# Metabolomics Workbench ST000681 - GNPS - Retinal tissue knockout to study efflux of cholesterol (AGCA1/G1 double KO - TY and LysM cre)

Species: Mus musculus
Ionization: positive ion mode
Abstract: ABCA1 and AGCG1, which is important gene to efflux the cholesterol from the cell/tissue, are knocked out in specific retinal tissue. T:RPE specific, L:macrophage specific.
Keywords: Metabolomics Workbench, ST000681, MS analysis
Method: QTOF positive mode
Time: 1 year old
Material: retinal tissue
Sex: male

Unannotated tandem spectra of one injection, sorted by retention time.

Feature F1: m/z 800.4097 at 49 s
437.1940:999 415.2102:442 453.1652:346 230.2480:268 369.1823:244 386.2088:193 432.2350:140 644.4523:123 119.0870:73 715.3491:59 313.1216:40 301.1426:38 487.2739:36 281.1365:29

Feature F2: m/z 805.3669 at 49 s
437.1929:999 415.2132:248 805.3680:238 369.1805:177 453.1667:114 386.2084:70 432.2394:61 391.1657:59 800.4160:39 230.2489:36 313.1192:29 644.4578:29

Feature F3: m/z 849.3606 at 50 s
437.1932:999 435.1623:735 849.3708:262 805.3687:180 415.2127:164 416.2142:155 417.2180:147 453.1698:105 418.2193:70 391.1693:54 432.2369:45 369.1818:45 434.2430:42 433.2382:41 119.0870:25 435.2432:25 800.4218:25 386.2119:24

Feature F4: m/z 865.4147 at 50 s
435.1606:999 451.2085:659 437.1936:639 453.1654:414 865.4081:278 849.3754:204 417.2197:189 416.2140:179 451.1501:151 415.2104:119 805.3695:108 418.2194:88 849.4454:64 434.2431:42 433.2410:33 432.2362:23

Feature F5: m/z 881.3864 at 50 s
467.1816:999 451.2076:679 453.1641:598 435.1595:272 865.4030:269 437.1928:260 451.1515:162 881.3903:122 849.3860:103 416.2165:59 417.2163:49 805.3713:40 415.2093:36 495.2233:20

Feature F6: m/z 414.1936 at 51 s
119.0867:999 397.2009:714 313.1212:272 263.1280:259 135.0812:250 230.2477:180 369.1835:168 133.0654:103 274.2753:91 212.2393:60 129.0550:50 247.1336:41 257.0591:39 159.1169:37 199.1130:36 217.1240:35 207.1011:31 107.0867:23 187.1128:21 157.1017:20

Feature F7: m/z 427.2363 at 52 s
397.2010:999 427.2332:595 414.2281:409 263.1281:387 59.0636:385 313.1213:173 119.0865:172 369.1847:151 135.0804:140 230.2505:72 274.2770:71 414.3173:62 133.0650:61 247.1341:58 217.1273:54 199.1114:46 207.1019:42 171.1201:30 159.1165:29 212.2371:27 369.2415:22 414.3561:22

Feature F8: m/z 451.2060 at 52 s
397.1985:999 427.2372:832 414.2262:493 263.1276:355 395.1043:294 331.1357:240 313.1193:225 434.1797:130 369.1836:126 433.1539:124 377.0902:112 427.1418:108 175.0155:96 274.2801:82 165.0318:78 387.1873:72 119.0880:68 230.2516:61 414.3268:48 339.0342:42 427.3036:39 321.0283:38

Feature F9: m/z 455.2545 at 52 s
451.1617:999 455.2532:976 59.0639:478 397.2014:421 427.2378:397 414.2307:215 331.1299:211 451.2127:208 395.1012:196 263.1291:118 387.1923:91 313.1203:90 377.0937:81 434.1769:75 427.1432:73 433.1580:72 175.0147:67 451.2950:66 369.1817:63 339.0346:53 280.1251:45 275.0671:38

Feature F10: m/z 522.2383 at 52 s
455.1688:999 449.1484:907 393.0868:294 455.2536:254 522.2358:142 451.1664:135 337.0245:74 427.2344:54 397.2006:46 260.9925:40 414.2323:28 505.2113:27

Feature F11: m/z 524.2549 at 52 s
451.1646:999 449.1491:220 395.1011:168 524.2561:145 455.1682:123 331.1311:109 393.0852:95 387.1925:74 507.2233:73 433.1541:69 377.0940:44 522.2399:28 455.2539:26 337.0238:26

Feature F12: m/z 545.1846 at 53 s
451.1642:999 489.1198:328 545.1799:301 395.1024:188 331.1310:139 524.2576:132 387.1925:99 433.1529:94 377.0910:61 507.2281:54 449.1480:40 455.1631:24
